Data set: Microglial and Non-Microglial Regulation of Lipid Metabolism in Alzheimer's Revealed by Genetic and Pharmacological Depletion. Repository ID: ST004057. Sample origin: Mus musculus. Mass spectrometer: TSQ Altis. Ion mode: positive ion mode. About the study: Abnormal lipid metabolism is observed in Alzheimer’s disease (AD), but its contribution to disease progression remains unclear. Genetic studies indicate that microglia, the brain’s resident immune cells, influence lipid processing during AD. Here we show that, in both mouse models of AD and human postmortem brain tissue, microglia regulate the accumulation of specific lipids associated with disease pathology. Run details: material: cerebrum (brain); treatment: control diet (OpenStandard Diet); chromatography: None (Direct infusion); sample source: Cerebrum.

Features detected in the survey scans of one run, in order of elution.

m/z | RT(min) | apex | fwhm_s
557.3 | 0.20 | 5.8e5 | 4
766.5 | 0.22 | 2.3e6 | 5
790.6 | 0.25 | 1.4e6 | 6
545.3 | 0.55 | 5.9e7 | 14
613.5 | 0.55 | 2.8e7 | 14
589.4 | 0.55 | 2.4e7 | 14
657.5 | 0.55 | 2.4e7 | 15
617.4 | 0.55 | 2.1e7 | 14
583.3 | 0.55 | 2.0e7 | 14
633.4 | 0.55 | 1.9e7 | 14
573.4 | 0.55 | 1.8e7 | 14
701.6 | 0.55 | 1.6e7 | 15
627.4 | 0.55 | 1.5e7 | 14
569.4 | 0.55 | 1.4e7 | 15
611.4 | 0.55 | 1.4e7 | 14
661.5 | 0.55 | 1.4e7 | 14
544.4 | 0.55 | 1.3e7 | 14
677.5 | 0.55 | 1.1e7 | 14
705.5 | 0.55 | 9.1e6 | 15
671.5 | 0.55 | 8.4e6 | 14
597.4 | 0.55 | 8.0e6 | 15
593.3 | 0.55 | 7.9e6 | 14
563.4 | 0.55 | 7.5e6 | 15
655.4 | 0.55 | 7.4e6 | 15
605.4 | 0.55 | 7.1e6 | 14
541.4 | 0.55 | 6.9e6 | 15
649.4 | 0.55 | 6.5e6 | 14
599.3 | 0.55 | 6.5e6 | 14
568.4 | 0.55 | 6.5e6 | 15
561.3 | 0.55 | 6.4e6 | 15
651.5 | 0.55 | 6.3e6 | 14
543.3 | 0.55 | 6.1e6 | 14
721.5 | 0.55 | 6.0e6 | 15
577.3 | 0.55 | 5.9e6 | 15
572.4 | 0.55 | 5.7e6 | 15
749.5 | 0.55 | 5.5e6 | 15
559.3 | 0.55 | 5.4e6 | 15
540.4 | 0.55 | 5.2e6 | 14
715.5 | 0.55 | 5.1e6 | 14
600.4 | 0.55 | 4.7e6 | 15
603.4 | 0.55 | 4.7e6 | 15
624.3 | 0.55 | 4.6e6 | 15
746.6 | 0.55 | 4.6e6 | 14
699.5 | 0.55 | 4.6e6 | 14
673.5 | 0.55 | 4.2e6 | 14
616.4 | 0.55 | 4.0e6 | 14
579.3 | 0.55 | 4.0e6 | 15
631.4 | 0.55 | 4.0e6 | 16
641.4 | 0.55 | 4.0e6 | 15
667.3 | 0.55 | 3.8e6 | 14
587.4 | 0.55 | 3.7e6 | 15
695.5 | 0.55 | 3.7e6 | 14
793.6 | 0.55 | 3.7e6 | 19
765.6 | 0.55 | 3.6e6 | 27
581.4 | 0.55 | 3.6e6 | 15
580.4 | 0.55 | 3.6e6 | 15
625.4 | 0.55 | 3.6e6 | 14
643.4 | 0.55 | 3.2e6 | 15
645.5 | 0.55 | 3.2e6 | 14
555.3 | 0.55 | 3.2e6 | 14
609.4 | 0.55 | 3.1e6 | 14
582.3 | 0.55 | 3.1e6 | 14
691.4 | 0.55 | 3.1e6 | 15
595.4 | 0.55 | 3.1e6 | 16
668.5 | 0.55 | 3.0e6 | 14
689.5 | 0.55 | 3.0e6 | 14
717.5 | 0.55 | 2.9e6 | 15
647.4 | 0.55 | 2.9e6 | 15
626.4 | 0.55 | 2.9e6 | 16
833.7 | 0.55 | 2.9e6 | 14
632.4 | 0.55 | 2.9e6 | 14
669.4 | 0.55 | 2.8e6 | 16
759.6 | 0.55 | 2.8e6 | 16
703.6 | 0.55 | 2.7e6 | 15
663.5 | 0.55 | 2.6e6 | 15
640.4 | 0.55 | 2.5e6 | 15
623.4 | 0.55 | 2.2e6 | 15
665.4 | 0.55 | 2.2e6 | 14
800.6 | 0.55 | 2.2e6 | 15
787.6 | 0.55 | 2.2e6 | 22
639.4 | 0.55 | 2.1e6 | 15
809.6 | 0.55 | 2.1e6 | 18
596.4 | 0.55 | 2.1e6 | 15
610.4 | 0.55 | 2.1e6 | 14
837.6 | 0.55 | 2.1e6 | 17
803.6 | 0.55 | 2.0e6 | 15
686.4 | 0.55 | 1.9e6 | 16
664.5 | 0.55 | 1.9e6 | 15
739.6 | 0.55 | 1.8e6 | 22
731.5 | 0.55 | 1.6e6 | 18
729.5 | 0.55 | 1.6e6 | 16
877.6 | 0.55 | 1.3e6 | 14
712.5 | 0.55 | 1.3e6 | 14
781.6 | 0.55 | 1.3e6 | 28
638.4 | 0.55 | 1.2e6 | 15
831.6 | 0.55 | 1.2e6 | 19
853.6 | 0.55 | 1.2e6 | 17
711.5 | 0.55 | 1.1e6 | 20
847.7 | 0.55 | 1.1e6 | 16
828.6 | 0.55 | 1.1e6 | 15
875.5 | 0.55 | 8.4e5 | 16
825.4 | 0.55 | 7.1e5 | 18
824.6 | 0.55 | 6.7e5 | 288
925.6 | 0.55 | 6.7e5 | 16
822.4 | 0.55 | 6.3e5 | 17
827.5 | 0.55 | 5.6e5 | 22
919.5 | 0.55 | 4.7e5 | 22
941.6 | 0.55 | 4.5e5 | 23
983.6 | 0.55 | 3.6e5 | 15
954.5 | 0.55 | 3.3e5 | 20
957.6 | 0.55 | 3.2e5 | 284
981.3 | 0.55 | 2.8e5 | 18
501.3 | 0.57 | 1.1e7 | 18
529.4 | 0.57 | 9.3e6 | 17
562.3 | 0.57 | 6.9e6 | 17
525.3 | 0.57 | 5.4e6 | 18
517.3 | 0.57 | 4.8e6 | 18
675.5 | 0.57 | 3.8e6 | 18
523.3 | 0.57 | 3.5e6 | 16
539.4 | 0.57 | 3.4e6 | 15
509.3 | 0.57 | 2.9e6 | 21
565.4 | 0.57 | 2.8e6 | 15
518.4 | 0.57 | 2.8e6 | 18
532.4 | 0.57 | 2.7e6 | 18
506.3 | 0.57 | 2.4e6 | 16
537.3 | 0.57 | 2.3e6 | 15
694.5 | 0.57 | 2.3e6 | 30
511.3 | 0.57 | 2.3e6 | 15
500.4 | 0.57 | 2.3e6 | 17
553.3 | 0.57 | 2.2e6 | 16
692.5 | 0.57 | 2.2e6 | 23
554.4 | 0.57 | 2.2e6 | 16
679.5 | 0.57 | 2.2e6 | 23
524.3 | 0.57 | 2.2e6 | 17
732.5 | 0.57 | 2.2e6 | 19
557.4 | 0.57 | 2.1e6 | 16
719.5 | 0.57 | 2.0e6 | 16
558.4 | 0.57 | 2.0e6 | 16
512.4 | 0.57 | 2.0e6 | 16
513.4 | 0.57 | 2.0e6 | 17
521.4 | 0.57 | 2.0e6 | 17
733.5 | 0.57 | 2.0e6 | 17
551.4 | 0.57 | 2.0e6 | 17
737.6 | 0.57 | 2.0e6 | 27
533.4 | 0.57 | 1.9e6 | 16
552.3 | 0.57 | 1.8e6 | 16
522.3 | 0.57 | 1.7e6 | 19
654.4 | 0.57 | 1.7e6 | 17
527.4 | 0.57 | 1.7e6 | 15
714.4 | 0.57 | 1.6e6 | 16
763.6 | 0.57 | 1.5e6 | 281
697.5 | 0.57 | 1.5e6 | 16
538.3 | 0.57 | 1.5e6 | 17
637.4 | 0.57 | 1.4e6 | 15
683.5 | 0.57 | 1.3e6 | 16
764.6 | 0.57 | 1.3e6 | 300
736.6 | 0.57 | 1.3e6 | 283
682.5 | 0.57 | 1.2e6 | 34
549.3 | 0.57 | 1.1e6 | 17
805.6 | 0.57 | 1.1e6 | 20
756.5 | 0.57 | 1.1e6 | 31
535.2 | 0.57 | 1.1e6 | 29
536.3 | 0.57 | 1.0e6 | 19
779.5 | 0.57 | 1.0e6 | 17
772.6 | 0.57 | 1.0e6 | 18
505.3 | 0.57 | 1.0e6 | 19
776.6 | 0.57 | 1.0e6 | 32
753.6 | 0.57 | 1.0e6 | 33
777.6 | 0.57 | 1.0e6 | 24
684.4 | 0.57 | 9.8e5 | 15
775.6 | 0.57 | 9.7e5 | 33
757.6 | 0.57 | 9.0e5 | 22
778.6 | 0.57 | 8.6e5 | 28
728.5 | 0.57 | 8.4e5 | 17
550.4 | 0.57 | 8.3e5 | 17
874.5 | 0.57 | 7.0e5 | 17
882.7 | 0.57 | 6.8e5 | 18
843.6 | 0.57 | 5.9e5 | 281
889.6 | 0.57 | 4.7e5 | 21
902.8 | 0.57 | 3.5e5 | 19
887.5 | 0.57 | 3.1e5 | 23
904.6 | 0.57 | 3.0e5 | 18
901.5 | 0.57 | 3.0e5 | 314
910.6 | 0.57 | 3.0e5 | 9
929.6 | 0.57 | 2.9e5 | 325
949.6 | 0.57 | 2.8e5 | 19
514.4 | 0.58 | 1.4e6 | 17
754.6 | 0.58 | 1.1e6 | 28
520.3 | 0.58 | 8.1e5 | 19
621.8 | 0.58 | 6.2e5 | 23
867.6 | 0.58 | 3.0e5 | 27
922.0 | 0.58 | 2.8e5 | 6
873.6 | 0.60 | 3.3e5 | 305
727.6 | 0.60 | 3.3e5 | 310
766.6 | 0.62 | 6.6e6 | 28
780.6 | 0.62 | 1.2e6 | 32
779.7 | 0.62 | 8.8e5 | 14
555.7 | 0.62 | 4.0e5 | 11
645.7 | 0.63 | 4.5e5 | 10
882.1 | 0.63 | 2.8e5 | 6
897.8 | 0.65 | 3.9e5 | 10
680.4 | 0.67 | 7.4e6 | 21
684.7 | 0.67 | 3.3e5 | 11
718.0 | 0.68 | 3.8e5 | 15
636.4 | 0.68 | 3.2e5 | 271
698.9 | 0.70 | 3.8e5 | 5
709.2 | 0.72 | 2.8e5 | 14
647.8 | 0.73 | 3.0e5 | 13
664.9 | 0.73 | 2.7e5 | 16
935.7 | 0.75 | 4.2e5 | 39
791.6 | 0.77 | 1.5e6 | 27
799.6 | 0.77 | 9.9e5 | 33
528.6 | 0.77 | 2.5e5 | 6
578.9 | 0.78 | 5.0e5 | 5
551.0 | 0.78 | 4.3e5 | 13
667.2 | 0.78 | 3.9e5 | 16
989.6 | 0.78 | 2.8e5 | 299
532.4 | 0.80 | 7.8e5 | 10
852.6 | 0.80 | 7.0e5 | 10
599.3 | 0.80 | 5.8e5 | 17
655.0 | 0.80 | 5.7e5 | 5
521.1 | 0.80 | 5.4e5 | 9
946.6 | 0.80 | 4.9e5 | 256
640.0 | 0.80 | 4.1e5 | 11
540.7 | 0.80 | 4.1e5 | 6
665.5 | 0.80 | 3.6e5 | 255
987.6 | 0.80 | 3.3e5 | 13
612.6 | 0.82 | 4.9e5 | 6
534.4 | 0.82 | 4.2e5 | 16
667.1 | 0.82 | 3.6e5 | 269
608.5 | 0.82 | 3.2e5 | 7
872.1 | 0.83 | 5.0e5 | 7
698.5 | 0.83 | 4.6e5 | 271
716.6 | 0.83 | 3.8e5 | 258
704.6 | 0.83 | 3.8e5 | 9
639.1 | 0.83 | 3.4e5 | 7
975.5 | 0.83 | 2.9e5 | 254
672.9 | 0.85 | 4.4e5 | 9
643.2 | 0.85 | 3.6e5 | 255
968.8 | 0.85 | 3.1e5 | 13
556.1 | 0.85 | 2.5e5 | 10
842.6 | 0.87 | 9.4e5 | 281
537.1 | 0.87 | 5.8e5 | 9
920.1 | 0.87 | 2.5e5 | 13
912.6 | 0.89 | 5.6e5 | 259
556.9 | 0.89 | 4.9e5 | 9
874.6 | 0.89 | 3.8e5 | 255
868.6 | 0.89 | 3.8e5 | 276
623.6 | 0.89 | 3.6e5 | 9
623.3 | 0.89 | 3.5e5 | 260
606.8 | 0.89 | 3.1e5 | 258
916.5 | 0.89 | 2.6e5 | 293
641.7 | 0.90 | 7.4e5 | 7
640.6 | 0.90 | 4.5e5 | 24
907.4 | 0.90 | 2.8e5 | 8
976.6 | 0.90 | 2.7e5 | 259
887.6 | 0.90 | 2.5e5 | 286
826.5 | 0.92 | 1.5e6 | 253
828.6 | 0.92 | 9.0e5 | 255
844.6 | 0.92 | 7.4e5 | 262
601.6 | 0.92 | 5.6e5 | 260
601.1 | 0.92 | 5.2e5 | 254
858.6 | 0.92 | 4.5e5 | 304
902.6 | 0.92 | 3.6e5 | 268
952.5 | 0.92 | 3.4e5 | 268
625.7 | 0.92 | 3.3e5 | 249
934.6 | 0.92 | 3.3e5 | 251
932.6 | 0.92 | 2.8e5 | 264
607.7 | 0.92 | 2.5e5 | 255
854.6 | 0.94 | 1.5e6 | 254
860.6 | 0.94 | 1.2e6 | 12
559.6 | 0.94 | 6.8e5 | 9
555.7 | 0.94 | 4.3e5 | 10
872.6 | 0.94 | 3.6e5 | 257
910.6 | 0.94 | 3.6e5 | 263
908.7 | 0.94 | 3.6e5 | 286
942.6 | 0.94 | 3.3e5 | 255
928.6 | 0.94 | 2.8e5 | 257
918.6 | 0.94 | 2.7e5 | 269
956.6 | 0.94 | 2.6e5 | 289
980.5 | 0.94 | 2.6e5 | 264
947.6 | 0.94 | 2.5e5 | 255
651.1 | 0.95 | 4.8e5 | 251
641.4 | 0.95 | 4.2e5 | 247
715.7 | 0.95 | 3.6e5 | 253
886.6 | 0.95 | 2.9e5 | 269
906.7 | 0.95 | 2.8e5 | 281
665.2 | 0.95 | 2.4e5 | 249
882.5 | 0.97 | 9.6e5 | 250
856.6 | 0.97 | 7.3e5 | 255
977.7 | 0.97 | 4.1e5 | 11
703.2 | 0.97 | 3.2e5 | 260
685.0 | 0.97 | 3.2e5 | 258
948.6 | 0.97 | 3.1e5 | 262
639.4 | 0.97 | 3.0e5 | 251
940.7 | 0.97 | 2.6e5 | 288
760.6 | 0.99 | 8.9e6 | 268
674.4 | 0.99 | 6.1e6 | 254
734.5 | 0.99 | 5.2e6 | 268
810.6 | 0.99 | 2.4e6 | 281
808.6 | 0.99 | 1.4e6 | 282
836.6 | 0.99 | 1.2e6 | 256
835.6 | 0.99 | 9.5e5 | 281
651.5 | 0.99 | 6.4e5 | 263
896.6 | 0.99 | 4.3e5 | 14
866.5 | 0.99 | 3.4e5 | 302
880.5 | 0.99 | 3.0e5 | 16
646.7 | 0.99 | 2.9e5 | 252
624.6 | 0.99 | 2.9e5 | 246
609.2 | 1.00 | 2.6e5 | 264
641.0 | 5.02 | 3.2e5 | 246
879.6 | 5.02 | 2.9e5 | 309
726.3 | 5.02 | 2.5e5 | 249
915.0 | 5.04 | 3.5e5 | 250
969.1 | 5.04 | 2.5e5 | 7
899.8 | 5.05 | 3.5e5 | 245
689.2 | 5.05 | 3.5e5 | 19
933.3 | 5.05 | 2.7e5 | 247
958.5 | 5.05 | 2.5e5 | 273
639.6 | 5.06 | 4.3e5 | 22
729.3 | 5.06 | 3.3e5 | 268
717.8 | 5.06 | 2.7e5 | 253
916.9 | 5.06 | 2.6e5 | 251
955.2 | 5.06 | 2.5e5 | 16
748.6 | 5.08 | 4.9e5 | 249
936.1 | 5.08 | 4.7e5 | 251
723.8 | 5.09 | 6.1e5 | 248
677.9 | 5.09 | 2.5e5 | 10
826.4 | 5.10 | 5.1e5 | 7
672.9 | 5.10 | 4.7e5 | 9
828.3 | 5.10 | 4.3e5 | 10
877.0 | 5.10 | 2.7e5 | 10
928.3 | 5.10 | 2.5e5 | 11
700.3 | 5.12 | 3.9e5 | 8
943.1 | 5.12 | 3.9e5 | 14
937.9 | 5.12 | 3.3e5 | 305
829.8 | 5.12 | 3.0e5 | 6
997.7 | 5.12 | 2.5e5 | 22
707.2 | 5.13 | 3.1e5 | 15
954.1 | 5.13 | 2.6e5 | 10
661.0 | 5.13 | 2.5e5 | 251
746.3 | 5.14 | 6.7e5 | 10
748.3 | 5.14 | 4.8e5 | 259
701.1 | 5.14 | 3.8e5 | 4
859.3 | 5.14 | 2.9e5 | 9
852.2 | 5.14 | 2.7e5 | 8
872.0 | 5.14 | 2.6e5 | 12
941.1 | 5.14 | 2.6e5 | 6
947.6 | 5.14 | 2.5e5 | 14
870.6 | 5.16 | 7.1e5 | 5
633.2 | 5.16 | 2.7e5 | 8
611.9 | 5.16 | 2.7e5 | 6
939.3 | 5.16 | 2.7e5 | 20
721.1 | 5.16 | 2.6e5 | 18
643.6 | 5.17 | 1.0e6 | 5
896.4 | 5.17 | 3.2e5 | 264
965.9 | 5.17 | 3.1e5 | 58
938.5 | 5.17 | 2.8e5 | 6
881.0 | 5.17 | 2.7e5 | 10
894.9 | 5.17 | 2.7e5 | 36
968.6 | 5.17 | 2.6e5 | 282
993.8 | 5.18 | 4.3e5 | 11
704.6 | 5.18 | 3.5e5 | 21
731.8 | 5.18 | 3.5e5 | 8
711.7 | 5.18 | 3.5e5 | 14
973.5 | 5.18 | 2.7e5 | 296
621.0 | 5.18 | 2.7e5 | 6
930.5 | 5.18 | 2.6e5 | 20
998.6 | 5.18 | 2.6e5 | 23
634.9 | 5.18 | 2.6e5 | 21
747.8 | 5.20 | 5.1e5 | 14
637.6 | 5.20 | 3.8e5 | 26
691.7 | 5.20 | 2.7e5 | 11
978.0 | 5.20 | 2.7e5 | 33
994.3 | 5.20 | 2.6e5 | 283
885.3 | 5.20 | 2.5e5 | 262
986.4 | 5.20 | 2.5e5 | 269
880.0 | 5.20 | 2.5e5 | 11
660.6 | 5.21 | 2.5e5 | 9
603.3 | 5.22 | 3.7e5 | 14
604.3 | 5.22 | 3.5e5 | 6
617.0 | 5.22 | 3.0e5 | 11
870.1 | 5.22 | 2.7e5 | 6
629.0 | 5.22 | 2.5e5 | 10
655.5 | 5.22 | 2.5e5 | 59
747.2 | 5.24 | 5.7e5 | 19
981.7 | 5.24 | 3.0e5 | 267
826.0 | 5.24 | 3.0e5 | 9
884.1 | 5.24 | 2.5e5 | 14
990.5 | 5.25 | 2.7e5 | 35
908.8 | 5.26 | 7.4e5 | 5
908.0 | 5.26 | 4.1e5 | 14
661.5 | 5.26 | 2.8e5 | 5
963.6 | 5.26 | 2.7e5 | 275
651.1 | 5.26 | 2.6e5 | 19
860.1 | 5.26 | 2.5e5 | 20
631.2 | 5.28 | 3.6e5 | 11
824.1 | 5.28 | 3.1e5 | 3
751.0 | 5.28 | 3.0e5 | 6
827.0 | 5.28 | 2.7e5 | 7
